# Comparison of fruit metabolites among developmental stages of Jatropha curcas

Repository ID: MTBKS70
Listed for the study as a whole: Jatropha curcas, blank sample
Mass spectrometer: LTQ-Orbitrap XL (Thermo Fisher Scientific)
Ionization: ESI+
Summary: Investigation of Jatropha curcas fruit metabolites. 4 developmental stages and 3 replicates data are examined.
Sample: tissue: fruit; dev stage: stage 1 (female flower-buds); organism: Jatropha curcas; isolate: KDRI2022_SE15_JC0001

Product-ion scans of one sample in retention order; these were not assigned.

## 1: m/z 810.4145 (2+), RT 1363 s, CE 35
737.075 (10000)
802.364 (6489)
680.223 (4810)
736.358 (2568)
1165.542 (2417)
788.482 (2302)
680.971 (1802)
722.874 (1650)
1164.438 (1251)
1222.545 (1028)
666.384 (876)
793.942 (729)
667.010 (664)
1065.614 (658)
1066.552 (626)
1221.473 (501)
1166.537 (492)
723.645 (441)
994.393 (433)
665.775 (420)

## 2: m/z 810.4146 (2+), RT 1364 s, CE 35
737.018 (10000)
736.332 (9033)
680.046 (7974)
1164.418 (3352)
801.881 (2551)
788.062 (2301)
666.105 (2225)
1165.474 (1849)
681.154 (1775)
1065.403 (1362)
1221.547 (1339)
723.074 (1323)
793.673 (1121)
1222.539 (853)
738.063 (781)
1066.424 (760)
722.320 (735)
994.441 (687)
792.842 (623)
1166.525 (592)
727.694 (512)
789.200 (474)

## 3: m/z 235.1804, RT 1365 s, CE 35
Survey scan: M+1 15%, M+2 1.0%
86.056 (10000)
166.102 (1473)
87.076 (598)

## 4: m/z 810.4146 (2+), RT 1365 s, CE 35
736.630 (10000)
801.864 (4272)
680.481 (3635)
679.823 (2891)
802.579 (2318)
737.485 (2211)
1164.509 (1849)
666.141 (1404)
1165.525 (1392)
722.627 (1364)
788.599 (1060)
787.958 (836)
1221.561 (821)
1222.556 (723)
1065.442 (718)
1066.432 (649)
723.440 (497)
793.630 (481)
1166.458 (473)

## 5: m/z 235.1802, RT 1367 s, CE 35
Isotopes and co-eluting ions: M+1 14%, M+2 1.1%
86.059 (10000)
166.106 (1768)
87.039 (674)

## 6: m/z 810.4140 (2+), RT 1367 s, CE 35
736.828 (10000)
680.579 (3687)
801.823 (3567)
679.782 (2258)
802.515 (2238)
1164.406 (1578)
1165.521 (1376)
722.677 (1279)
788.581 (1200)
666.536 (1133)
736.139 (1046)
1065.444 (745)
1221.530 (692)
1222.465 (676)
665.861 (666)
787.824 (610)
1066.441 (494)
994.398 (454)
1166.534 (423)
793.304 (411)

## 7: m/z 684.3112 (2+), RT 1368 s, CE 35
618.425 (10000)
619.367 (1417)
639.214 (1400)
639.909 (1241)
910.230 (494)
1235.406 (437)

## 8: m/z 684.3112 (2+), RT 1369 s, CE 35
618.250 (10000)
618.954 (6592)
639.227 (2268)
640.060 (1892)
910.295 (670)
619.855 (659)
1235.514 (476)

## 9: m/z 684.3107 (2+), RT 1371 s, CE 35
618.477 (10000)
639.470 (1986)
619.384 (1492)
617.397 (870)
910.286 (519)
657.448 (455)

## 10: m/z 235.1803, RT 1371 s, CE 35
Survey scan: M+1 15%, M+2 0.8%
166.092 (10000)
86.076 (8276)
87.073 (3818)
151.038 (1318)

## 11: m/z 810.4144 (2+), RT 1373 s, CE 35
737.014 (10000)
736.342 (7778)
680.535 (4473)
801.800 (4473)
679.797 (4099)
1164.503 (2969)
1165.506 (2039)
787.826 (1581)
1065.470 (1153)
788.646 (1145)
1221.517 (1091)
737.973 (1056)
802.527 (937)
723.030 (933)
665.870 (896)
722.418 (887)
793.175 (821)
666.538 (786)
681.527 (750)
1222.559 (743)
1066.423 (728)
994.458 (552)

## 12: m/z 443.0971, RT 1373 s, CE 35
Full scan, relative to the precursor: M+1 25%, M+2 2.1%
272.999 (10000)
153.046 (5142)
304.976 (3098)
150.982 (2139)
139.020 (2113)
424.920 (1906)
291.082 (1566)
274.916 (660)
316.812 (487)

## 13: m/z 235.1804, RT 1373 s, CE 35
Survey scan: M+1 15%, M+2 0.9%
166.115 (10000)
86.110 (8047)
87.080 (3115)
151.103 (1262)

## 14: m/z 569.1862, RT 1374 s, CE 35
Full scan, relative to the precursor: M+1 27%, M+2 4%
533.021 (10000)
550.994 (9351)
515.036 (1466)
431.118 (1031)
449.031 (1001)
497.085 (765)
485.025 (732)
461.040 (518)
455.176 (491)

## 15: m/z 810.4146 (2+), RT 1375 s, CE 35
736.544 (10000)
680.058 (5239)
737.529 (2144)
788.071 (1599)
1164.452 (1594)
666.055 (1331)
1165.429 (1321)
722.551 (1296)
802.049 (1225)
681.053 (1032)
1065.464 (975)
1221.347 (814)
793.557 (729)
1222.581 (604)
727.734 (483)
1066.445 (479)
723.495 (439)
1166.453 (412)
789.018 (406)

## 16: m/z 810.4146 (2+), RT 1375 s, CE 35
737.083 (10000)
736.394 (8105)
680.044 (7529)
802.056 (4465)
1164.529 (2866)
788.100 (2500)
722.680 (2090)
681.035 (1732)
1165.420 (1489)
1221.456 (1285)
666.546 (1126)
793.184 (1084)
1065.358 (1069)
738.095 (1035)
665.869 (947)
1222.554 (798)
1166.425 (778)
1066.446 (771)
794.067 (696)
994.498 (657)
801.449 (612)
789.091 (606)

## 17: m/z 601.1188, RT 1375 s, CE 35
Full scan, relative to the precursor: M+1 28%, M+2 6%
383.100 (10000)
583.003 (5591)
329.123 (2725)
395.069 (2480)
413.044 (2329)
299.188 (1851)
365.219 (850)
565.044 (424)

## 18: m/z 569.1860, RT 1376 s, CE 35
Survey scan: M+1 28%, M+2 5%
533.051 (10000)
550.977 (9326)
515.047 (1366)
431.080 (945)
449.047 (928)
484.986 (804)
497.029 (675)
461.188 (469)

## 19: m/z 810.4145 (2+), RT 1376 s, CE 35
736.559 (10000)
680.052 (4968)
737.613 (1742)
1164.482 (1642)
722.644 (1398)
788.591 (1240)
802.025 (1238)
1165.487 (1208)
666.078 (1160)
681.029 (898)
787.859 (814)
1065.507 (777)
1221.484 (723)
1222.505 (666)
793.174 (540)
1066.443 (527)
801.371 (453)

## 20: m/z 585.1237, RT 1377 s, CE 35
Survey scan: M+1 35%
415.129 (10000)
465.069 (8438)
313.126 (5181)
397.113 (4824)
567.078 (3757)
295.124 (3408)
367.108 (3284)
416.119 (2421)
466.228 (2251)
433.076 (1799)
379.151 (1782)
337.113 (1674)
283.103 (1622)
568.176 (1101)
398.096 (953)
314.145 (881)
271.079 (826)
351.098 (676)
368.246 (622)
296.159 (585)

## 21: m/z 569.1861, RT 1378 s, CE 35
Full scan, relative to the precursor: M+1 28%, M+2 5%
533.059 (10000)
551.028 (9199)
515.041 (1368)
449.046 (1072)
431.074 (1037)
485.056 (822)
497.121 (630)
461.139 (534)

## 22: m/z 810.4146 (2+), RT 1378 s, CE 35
736.594 (10000)
680.093 (4578)
1164.459 (1871)
737.585 (1752)
788.107 (1517)
801.824 (1242)
666.032 (1224)
681.175 (1007)
722.608 (997)
1165.582 (891)
1065.503 (784)
793.636 (697)
1221.579 (688)
1066.365 (441)
1222.510 (440)
994.398 (420)

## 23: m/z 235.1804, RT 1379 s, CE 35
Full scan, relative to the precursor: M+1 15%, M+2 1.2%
86.058 (10000)
166.054 (1372)

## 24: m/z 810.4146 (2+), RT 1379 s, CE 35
737.075 (10000)
802.115 (8218)
736.316 (5181)
680.477 (5151)
679.850 (2959)
1165.489 (2361)
666.157 (1821)
1164.434 (1760)
722.978 (1722)
788.203 (1680)
1222.512 (1070)
1221.435 (834)
1065.389 (820)
1066.496 (763)
803.088 (690)
788.857 (683)
1166.600 (562)
994.507 (528)
793.093 (488)
793.804 (407)
722.268 (404)

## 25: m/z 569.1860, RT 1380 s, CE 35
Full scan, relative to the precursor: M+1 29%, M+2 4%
533.098 (10000)
550.985 (9888)
515.082 (1388)
431.120 (1036)
449.012 (880)
497.042 (700)
485.082 (608)
461.176 (525)
455.086 (452)

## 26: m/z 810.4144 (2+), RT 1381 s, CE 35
736.703 (10000)
680.508 (3765)
801.851 (3218)
802.549 (2986)
679.807 (2499)
737.539 (2041)
1164.520 (1724)
1165.502 (1487)
788.208 (1259)
722.689 (1255)
666.653 (888)
665.971 (795)
1066.424 (718)
1065.439 (647)
1222.519 (645)
1221.512 (572)
788.999 (531)
1166.538 (465)
723.475 (433)
994.420 (410)

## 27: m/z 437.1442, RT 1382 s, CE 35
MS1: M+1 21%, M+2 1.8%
419.042 (10000)
317.244 (2097)
383.073 (1777)
341.119 (1721)
401.020 (1302)
370.986 (699)
275.108 (443)

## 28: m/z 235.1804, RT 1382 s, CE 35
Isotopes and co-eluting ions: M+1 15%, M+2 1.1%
86.059 (10000)
166.087 (1549)

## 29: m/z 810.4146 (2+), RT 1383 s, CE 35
736.739 (10000)
680.182 (5811)
802.118 (5381)
737.533 (2445)
1165.481 (2206)
681.063 (1698)
666.491 (1501)
722.751 (1461)
788.233 (1461)
1164.407 (1300)
802.962 (964)
1066.454 (877)
793.516 (762)
1222.542 (744)
1221.652 (690)
1065.480 (618)
1166.440 (589)
789.027 (538)
665.777 (510)
723.420 (439)
994.472 (417)

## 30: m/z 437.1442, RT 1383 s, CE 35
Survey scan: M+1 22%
418.970 (10000)
317.139 (2406)
383.079 (1871)
341.159 (1547)
401.185 (1036)
370.945 (582)
275.096 (460)

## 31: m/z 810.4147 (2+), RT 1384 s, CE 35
736.594 (10000)
680.501 (3274)
679.834 (2554)
737.527 (1888)
1164.489 (1853)
801.788 (1456)
722.638 (1284)
1165.442 (1151)
787.828 (929)
788.591 (853)
1065.431 (794)
666.482 (765)
1221.527 (707)
793.192 (602)
665.852 (583)
1222.521 (499)
994.383 (409)

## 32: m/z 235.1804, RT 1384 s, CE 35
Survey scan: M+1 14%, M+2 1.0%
86.073 (10000)
166.050 (1608)
87.099 (545)

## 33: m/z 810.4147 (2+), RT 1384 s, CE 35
736.865 (10000)
802.471 (3572)
680.573 (3171)
679.951 (2471)
801.729 (1952)
1165.448 (1660)
666.387 (1522)
1164.525 (1194)
788.228 (1115)
722.714 (1039)
788.897 (618)
1066.444 (616)
1222.622 (563)
1065.387 (552)
1221.577 (545)
793.669 (446)
1166.439 (407)

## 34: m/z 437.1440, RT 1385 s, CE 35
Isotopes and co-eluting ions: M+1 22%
418.987 (10000)
317.126 (2573)
383.083 (1954)
341.132 (1464)
401.089 (1000)
370.963 (584)
275.104 (461)
353.087 (431)

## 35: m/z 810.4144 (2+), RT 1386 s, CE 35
736.578 (10000)
679.803 (3247)
680.534 (3181)
737.478 (1917)
666.056 (1719)
788.084 (1675)
1164.500 (1576)
722.686 (1205)
801.676 (1199)
1165.473 (1176)
1065.501 (809)
1221.452 (766)
1222.545 (580)
1066.501 (508)
727.893 (486)
793.350 (484)
681.475 (461)
794.160 (434)
1166.507 (416)
994.428 (410)

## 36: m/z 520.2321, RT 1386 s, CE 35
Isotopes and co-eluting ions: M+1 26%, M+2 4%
373.212 (10000)
391.079 (1531)
374.163 (1283)
502.207 (526)
288.159 (423)

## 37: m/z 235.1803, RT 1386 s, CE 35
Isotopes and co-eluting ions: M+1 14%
166.069 (10000)
86.077 (8091)
87.093 (3433)
151.167 (1229)

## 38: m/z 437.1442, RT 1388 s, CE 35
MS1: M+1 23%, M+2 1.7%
419.074 (10000)
418.045 (3821)
317.231 (2474)
383.142 (1740)
341.150 (1528)
400.068 (1428)
401.091 (1315)
371.001 (657)
382.159 (586)
316.282 (461)

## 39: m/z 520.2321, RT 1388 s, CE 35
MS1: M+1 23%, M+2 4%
373.223 (10000)
391.079 (1608)
374.163 (1164)
502.216 (737)
288.187 (469)

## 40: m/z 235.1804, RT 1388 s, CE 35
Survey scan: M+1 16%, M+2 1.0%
166.083 (10000)
86.048 (7129)
87.061 (3691)
151.042 (1167)

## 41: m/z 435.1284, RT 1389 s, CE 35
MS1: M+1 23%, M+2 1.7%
417.012 (10000)
399.094 (3462)
381.134 (1260)
315.088 (1038)
297.106 (1012)
398.447 (446)

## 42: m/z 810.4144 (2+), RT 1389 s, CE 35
736.334 (10000)
680.046 (6934)
736.936 (5571)
1164.491 (2925)
737.572 (2554)
788.126 (2357)
801.871 (2318)
722.599 (1859)
1165.495 (1711)
666.078 (1705)
681.010 (1593)
1065.490 (1348)
1221.557 (1156)
793.109 (939)
1222.600 (806)
1166.571 (754)
1066.411 (728)
994.423 (622)
723.604 (594)
793.923 (554)
728.154 (451)
667.011 (446)

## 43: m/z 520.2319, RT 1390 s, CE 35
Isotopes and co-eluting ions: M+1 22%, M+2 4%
373.202 (10000)
391.083 (1726)
374.180 (1372)
502.190 (695)
288.173 (480)

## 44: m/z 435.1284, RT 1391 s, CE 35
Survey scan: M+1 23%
417.041 (10000)
399.112 (3987)
381.080 (1367)
315.081 (1227)
297.129 (1104)

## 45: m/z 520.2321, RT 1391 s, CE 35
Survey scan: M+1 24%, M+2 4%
373.168 (10000)
391.098 (1730)
374.264 (1270)
502.254 (838)
288.158 (520)

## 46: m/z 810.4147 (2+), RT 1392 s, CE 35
736.371 (10000)
680.076 (9492)
737.048 (7202)
802.043 (6782)
1164.525 (3567)
788.104 (2786)
1165.538 (2007)
665.938 (1832)
1065.427 (1631)
1221.420 (1530)
722.309 (1404)
801.395 (1218)
1222.583 (1037)
793.168 (1002)
722.928 (991)
681.012 (897)
994.459 (761)
666.659 (707)
794.071 (594)
1066.527 (578)
1166.531 (477)
308.274 (426)

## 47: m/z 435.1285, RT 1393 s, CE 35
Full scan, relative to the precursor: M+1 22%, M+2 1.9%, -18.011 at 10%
417.061 (10000)
399.077 (3997)
380.988 (1387)
314.999 (1234)
297.068 (1066)

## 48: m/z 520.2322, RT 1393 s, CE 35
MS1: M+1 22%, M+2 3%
373.207 (10000)
391.022 (2037)
374.197 (1624)
502.171 (923)
288.143 (449)

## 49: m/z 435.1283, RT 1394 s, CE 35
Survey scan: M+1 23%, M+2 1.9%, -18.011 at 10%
417.082 (10000)
399.061 (3979)
381.007 (1578)
315.137 (1047)
297.149 (1044)

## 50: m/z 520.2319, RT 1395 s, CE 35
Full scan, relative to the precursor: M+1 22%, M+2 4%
373.188 (10000)
391.106 (2124)
374.234 (1498)
502.196 (1093)
288.187 (497)

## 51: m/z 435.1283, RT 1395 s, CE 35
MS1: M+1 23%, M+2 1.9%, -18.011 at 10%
418.101 (10000)
400.183 (3704)
381.973 (1587)
298.198 (1175)
316.167 (757)
322.120 (409)

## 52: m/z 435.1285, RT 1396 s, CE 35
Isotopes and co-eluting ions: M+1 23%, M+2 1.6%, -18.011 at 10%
417.089 (10000)
399.132 (3621)
381.047 (1636)
315.012 (1414)
416.485 (1279)
297.113 (1212)

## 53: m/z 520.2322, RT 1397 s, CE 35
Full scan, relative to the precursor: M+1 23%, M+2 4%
373.172 (10000)
391.162 (1860)
502.135 (1119)
288.236 (547)

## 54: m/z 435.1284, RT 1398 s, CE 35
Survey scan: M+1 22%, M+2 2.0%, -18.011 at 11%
417.020 (10000)
399.072 (4221)
381.004 (1436)
315.081 (1277)
297.070 (981)

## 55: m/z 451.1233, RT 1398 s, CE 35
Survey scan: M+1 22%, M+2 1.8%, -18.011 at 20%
433.030 (10000)
305.058 (6724)
415.079 (4910)
347.042 (1691)
281.111 (1011)
299.024 (814)
263.140 (710)
371.194 (645)

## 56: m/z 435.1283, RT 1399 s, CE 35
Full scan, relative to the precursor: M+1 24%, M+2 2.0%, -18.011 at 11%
417.047 (10000)
399.031 (4097)
381.127 (1329)
315.059 (1103)
297.131 (952)

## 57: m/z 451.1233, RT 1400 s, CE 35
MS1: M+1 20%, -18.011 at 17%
432.934 (10000)
305.092 (6289)
414.982 (4299)
347.061 (1495)
299.143 (859)
281.114 (722)
263.126 (635)
289.102 (571)
371.143 (453)

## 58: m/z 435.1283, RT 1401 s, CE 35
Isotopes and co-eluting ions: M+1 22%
417.020 (10000)
399.134 (3784)
381.071 (1532)
315.017 (1225)
297.092 (1023)

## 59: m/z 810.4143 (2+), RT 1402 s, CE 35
736.548 (10000)
680.062 (5190)
1164.457 (1670)
737.500 (1658)
788.066 (1556)
801.888 (1505)
666.076 (1395)
722.592 (1154)
1165.443 (1125)
680.951 (1080)
1065.434 (782)
1221.546 (756)
1222.658 (523)
994.390 (450)
793.629 (424)
1066.528 (421)
792.980 (420)

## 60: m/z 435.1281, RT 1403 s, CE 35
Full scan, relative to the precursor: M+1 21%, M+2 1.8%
417.122 (10000)
399.045 (4456)
381.019 (1681)
315.009 (1454)
416.443 (1324)
297.122 (1141)
